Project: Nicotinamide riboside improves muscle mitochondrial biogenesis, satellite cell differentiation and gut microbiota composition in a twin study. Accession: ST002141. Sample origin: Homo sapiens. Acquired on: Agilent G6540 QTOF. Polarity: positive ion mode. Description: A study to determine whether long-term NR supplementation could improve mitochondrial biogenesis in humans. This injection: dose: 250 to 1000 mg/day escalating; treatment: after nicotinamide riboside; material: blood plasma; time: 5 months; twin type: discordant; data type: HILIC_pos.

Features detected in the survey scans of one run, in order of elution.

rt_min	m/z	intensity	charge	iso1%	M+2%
11.91	306.283	3.9e2	-	-	-
11.91	407.333	3.7e2	-	-	-
11.92	230.174	6.8e2	-	-	-
11.92	498.395	6.1e2	-	-	-
11.92	167.118	5.1e2	-	-	-
11.92	313.239	4.9e2	-	-	-
11.92	453.344	3.7e2	-	-	-
11.93	199.128	1.2e3	-	-	-
11.93	126.109	8.6e2	-	-	-
11.93	251.184	7.4e2	-	-	-
11.93	216.195	6.5e2	-	-	-
11.93	156.138	5.8e2	-	-	-
11.93	260.163	4.2e2	-	-	-
11.94	381.341	9.8e2	-	-	-
11.94	226.123	5.7e2	-	-	-
11.94	388.251	5.6e2	-	-	-
11.94	240.196	5.1e2	-	-	-
11.94	508.545	4.6e2	-	-	-
11.95	122.081	1.3e3	-	-	-
11.95	243.208	9.5e2	-	-	-
11.95	174.954	3.8e2	-	-	-
11.95	366.317	3.8e2	-	-	-
11.95	244.267	3.7e2	-	-	-
11.96	59.060	5.0e2	-	-	-
11.97	178.159	1.1e3	-	-	-
11.97	223.217	7.2e2	-	-	-
11.97	245.194	6.7e2	-	-	-
11.97	334.310	6.4e2	-	-	-
11.98	176.143	6.8e2	-	-	-
11.98	484.403	4.6e2	-	-	-
11.99	150.076	5.6e2	-	-	-
11.99	201.100	5.5e2	-	-	-
11.99	288.253	5.1e2	-	-	-
11.99	178.123	4.7e2	-	-	-
11.99	294.206	4.2e2	-	-	-
12.00	172.956	7.4e2	-	-	-
12.00	396.359	5.7e2	-	-	-
12.00	149.069	5.2e2	-	-	-
12.00	272.222	4.6e2	-	-	-
12.00	255.205	4.5e2	-	-	-
12.00	131.081	4.4e2	-	-	-
12.01	243.135	8.3e2	-	-	-
12.01	141.101	6.9e2	-	-	-
12.01	142.122	6.4e2	-	-	-
12.01	298.245	4.4e2	-	-	-
12.01	367.376	4.4e2	-	-	-
12.01	211.141	4.4e2	-	-	-
12.01	174.956	4.0e2	-	-	-
12.02	214.181	9.8e2	-	-	-
12.02	193.142	9.3e2	-	-	-
12.02	665.460	7.5e2	-	-	-
12.02	256.176	5.6e2	-	-	-
12.02	311.185	5.2e2	-	-	-
12.02	344.230	4.8e2	-	-	-
12.02	383.399	4.6e2	-	-	-
12.02	256.225	4.3e2	-	-	-
12.02	323.288	4.0e2	-	-	-
12.03	369.348	6.2e2	-	-	-
12.03	258.207	5.3e2	-	-	-
12.03	112.039	4.9e2	-	-	-
12.03	149.022	3.7e2	-	-	-
12.03	466.374	3.7e2	-	-	-
12.04	164.143	7.5e2	-	-	-
12.04	349.295	4.5e2	-	-	-
12.04	300.291	3.7e2	-	-	-
12.05	152.118	5.1e2	-	-	-
12.05	542.437	3.7e2	-	-	-
12.06	711.207	4.9e2	-	-	-
12.06	178.161	4.5e2	-	-	-
12.06	267.228	4.3e2	-	-	-
12.06	244.263	4.0e2	-	-	-
12.06	510.399	3.7e2	-	-	-
12.06	407.337	3.7e2	-	-	-
12.07	211.088	4.4e2	-	-	-
12.07	419.317	3.7e2	-	-	-
12.08	167.117	7.6e2	-	-	-
12.08	498.401	5.3e2	-	-	-
12.08	746.561	4.8e2	-	-	-
12.08	406.202	4.7e2	-	-	-
12.08	100.112	3.9e2	-	-	-
12.08	392.291	3.9e2	-	-	-
12.09	256.263	7.4e2	-	-	-
12.09	209.163	6.6e2	-	-	-
12.09	484.409	5.4e2	-	-	-
12.09	440.354	4.0e2	-	-	-
12.10	153.101	7.2e2	-	-	-
12.10	202.180	7.2e2	-	-	-
12.10	325.202	6.4e2	-	-	-
12.10	605.383	4.6e2	-	-	-
12.10	216.158	4.5e2	-	-	-
12.10	133.075	4.3e2	-	-	-
12.10	680.510	4.2e2	-	-	-
12.10	171.103	3.9e2	-	-	-
12.11	156.138	7.3e2	-	-	-
12.11	429.340	6.4e2	-	-	-
12.11	279.155	6.3e2	-	-	-
12.11	172.170	5.5e2	-	-	-
12.11	440.384	5.0e2	-	-	-
12.11	312.156	4.8e2	-	-	-
12.12	227.172	1.9e3	-	-	-
12.12	123.055	4.2e2	-	-	-
12.13	300.202	7.9e2	-	-	-
12.13	334.308	6.9e2	-	-	-
12.13	454.397	4.1e2	-	-	-
12.13	437.373	3.9e2	-	-	-
12.14	572.456	5.3e2	-	-	-
12.14	224.129	4.7e2	-	-	-
12.14	283.282	4.1e2	-	-	-
12.15	127.086	5.4e2	-	-	-
12.16	208.167	5.1e2	-	-	-
12.16	344.225	5.0e2	-	-	-
12.16	396.358	4.9e2	-	-	-
12.16	369.349	4.7e2	-	-	-
12.16	206.139	4.5e2	-	-	-
12.16	185.126	4.2e2	-	-	-
12.17	138.102	5.9e2	-	-	-
12.17	211.142	3.9e2	-	-	-
12.17	256.230	3.8e2	-	-	-
12.18	242.221	9.3e2	-	-	-
12.18	309.297	7.4e2	-	-	-
12.18	498.403	4.8e2	-	-	-
12.18	141.103	4.5e2	-	-	-
12.19	229.197	1.0e3	-	-	-
12.19	313.330	6.0e2	-	-	-
12.19	255.206	5.1e2	-	-	-
12.19	572.461	4.5e2	-	-	-
12.20	319.284	7.0e2	-	-	-
12.20	354.331	5.7e2	-	-	-
12.20	155.120	5.0e2	-	-	-
12.20	210.159	4.5e2	-	-	-
12.21	172.956	6.3e2	-	-	-
12.21	169.088	4.6e2	-	-	-
12.22	290.282	5.9e2	-	-	-
12.22	343.294	3.8e2	-	-	-
12.23	223.988	8.7e2	-	-	-
12.23	213.145	7.8e2	-	-	-
12.23	462.321	6.0e2	-	-	-
12.23	172.133	5.7e2	-	-	-
12.23	225.194	4.4e2	-	-	-
12.23	229.116	3.7e2	-	-	-
12.24	234.099	5.8e2	-	-	-
12.24	280.241	4.7e2	-	-	-
12.25	124.039	5.0e2	-	-	-
12.25	227.209	5.0e2	-	-	-
12.25	211.169	4.9e2	-	-	-
12.25	115.086	3.9e2	-	-	-
12.26	184.144	4.2e2	-	-	-
12.27	199.179	5.6e2	-	-	-
12.27	528.431	5.5e2	-	-	-
12.27	138.103	5.0e2	-	-	-
12.27	185.163	4.4e2	-	-	-
12.27	372.350	4.3e2	-	-	-
12.27	379.321	4.0e2	-	-	-
12.27	197.127	3.9e2	-	-	-
12.27	163.131	3.8e2	-	-	-
12.28	454.378	4.5e2	-	-	-
12.28	252.121	4.5e2	-	-	-
12.28	240.197	4.2e2	-	-	-
12.28	356.079	4.0e2	-	-	-
12.29	484.402	6.3e2	-	-	-
12.29	308.266	4.9e2	-	-	-
12.30	381.339	7.9e2	-	-	-
12.31	289.293	7.1e2	-	-	-
12.31	208.132	5.7e2	-	-	-
12.31	279.160	5.0e2	-	-	-
12.31	173.129	4.5e2	-	-	-
12.31	149.023	4.4e2	-	-	-
12.32	283.174	6.5e2	-	-	-
12.32	198.157	6.2e2	-	-	-
12.32	155.117	5.9e2	-	-	-
12.32	155.128	5.2e2	-	-	-
12.32	166.122	5.1e2	-	-	-
12.32	74.096	4.4e2	-	-	-
12.32	225.124	4.2e2	-	-	-
12.32	300.225	4.1e2	-	-	-
12.33	235.132	5.8e2	-	-	-
12.33	89.060	5.7e2	-	-	-
12.34	171.149	6.2e2	-	-	-
12.34	216.195	5.0e2	-	-	-
12.34	201.105	4.0e2	-	-	-
12.34	586.457	3.8e2	-	-	-
12.35	313.329	6.0e2	-	-	-
12.35	392.288	4.9e2	-	-	-
12.35	300.288	4.8e2	-	-	-
12.35	83.061	4.3e2	-	-	-
12.36	139.051	1.0e3	-	-	-
12.36	454.371	6.1e2	-	-	-
12.36	396.331	4.7e2	-	-	-
12.36	174.128	4.3e2	-	-	-
12.36	563.465	3.9e2	-	-	-
12.37	453.345	6.0e2	-	-	-
12.37	169.085	5.2e2	-	-	-
12.37	396.358	4.4e2	-	-	-
12.37	421.353	3.9e2	-	-	-
12.38	213.146	7.1e2	-	-	-
12.38	277.203	6.3e2	-	-	-
12.38	200.200	4.9e2	-	-	-
12.38	327.200	4.5e2	-	-	-
12.40	629.498	5.3e2	-	-	-
12.40	281.245	5.0e2	-	-	-
12.41	112.039	4.8e2	-	-	-
12.41	174.954	4.0e2	-	-	-
12.43	337.142	6.4e2	-	-	-
12.43	352.321	5.8e2	-	-	-
12.44	123.054	4.9e2	-	-	-
12.44	138.103	4.7e2	-	-	-
12.45	326.341	1.1e3	-	-	-
12.45	298.243	3.8e2	-	-	-
12.47	195.185	1.0e3	-	-	-
12.47	542.422	4.6e2	-	-	-
